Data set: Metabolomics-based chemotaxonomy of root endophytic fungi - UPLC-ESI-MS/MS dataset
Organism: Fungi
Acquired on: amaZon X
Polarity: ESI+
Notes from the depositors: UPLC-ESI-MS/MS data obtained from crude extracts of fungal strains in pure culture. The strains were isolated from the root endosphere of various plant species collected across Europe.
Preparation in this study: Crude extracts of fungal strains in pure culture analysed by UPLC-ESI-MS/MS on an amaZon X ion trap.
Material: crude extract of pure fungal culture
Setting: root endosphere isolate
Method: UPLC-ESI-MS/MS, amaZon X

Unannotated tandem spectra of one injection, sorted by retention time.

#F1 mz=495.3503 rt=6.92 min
259.0102 100
477.0476 68
437.0369 39
478.0836 19
451.0753 17
259.9951 15
438.0468 9
317.0565 6
369.0071 5
261.0229 5
452.0932 5
479.0494 3
454.9935 2

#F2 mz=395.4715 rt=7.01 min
377.1974 100
349.2018 34
243.1024 24
319.1492 23
331.2025 22
337.1063 21
359.1542 19
291.2074 19
378.1991 16
335.1719 16
311.1461 15
301.1422 12
333.2134 12
293.1662 11

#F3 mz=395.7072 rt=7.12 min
377.1599 100
337.1358 33
349.1451 31
378.1548 25
243.1084 25
379.1877 24
331.2081 23
359.1826 23
335.1703 21
291.1292 21
351.1938 19
333.2163 18
293.1570 17
319.1940 14

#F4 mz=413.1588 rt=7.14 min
395.1719 100
377.1615 62
367.1795 27
333.2200 23
243.1451 18
396.1798 17
378.1539 16
351.2025 13
349.1376 12
219.1023 10
337.1581 10
359.1411 9
335.2053 7
393.2125 6

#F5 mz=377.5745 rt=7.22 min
359.1799 100
331.1698 58
360.1794 29
341.1161 26
332.1747 21
319.1133 16
333.1699 10
317.1731 9
283.1430 7
342.1472 6
299.1972 6
315.2123 6
349.1229 4
313.1845 4

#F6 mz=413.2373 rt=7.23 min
395.1671 100
377.1680 62
367.1696 28
333.2225 23
396.1914 22
243.1010 17
378.1649 16
359.1488 14
349.1952 13
337.1412 12
351.1699 11
219.0829 10
393.1596 10
353.1854 9

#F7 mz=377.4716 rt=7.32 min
359.1517 100
331.1798 74
341.1437 29
319.1221 18
317.1495 13
360.1809 12
333.1828 12
313.1690 11
332.2226 8
283.1633 8
349.1688 7
299.1146 7
320.1447 6
291.1469 5

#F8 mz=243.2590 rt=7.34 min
173.0986 100
225.1167 52
197.1066 34
215.1119 34
199.0946 32
223.1153 22
185.0018 9
157.1379 8
186.2310 8
183.1968 7
187.1353 7
213.1451 7
172.1227 5
198.0380 5

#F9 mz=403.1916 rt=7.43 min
327.0752 100
341.1006 77
367.1154 74
271.0233 55
385.1096 24
368.1029 20
285.0252 19
383.1641 19
328.1084 18
359.0781 17
342.1118 17
347.0054 14
299.1251 13
311.0434 13

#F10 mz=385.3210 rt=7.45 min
367.2041 100
349.2050 24
368.1865 24
339.2309 16
327.1186 14
341.0687 10
255.1121 8
321.1793 7
337.2472 7
366.1742 6
185.0757 5
325.2017 5
322.2307 5
199.1046 4

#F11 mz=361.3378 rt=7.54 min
285.0255 100
317.0481 50
299.0563 22
286.0463 19
318.0662 11
259.0576 10
343.0478 8
300.0703 4
219.0873 4
243.0541 2

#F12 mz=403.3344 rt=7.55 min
367.1299 100
341.1116 63
327.0898 47
359.0883 32
368.1075 19
385.1022 19
347.0725 18
342.1095 15
285.0734 12
328.1211 9
383.2180 8
270.9895 7
384.1414 6
283.1646 4
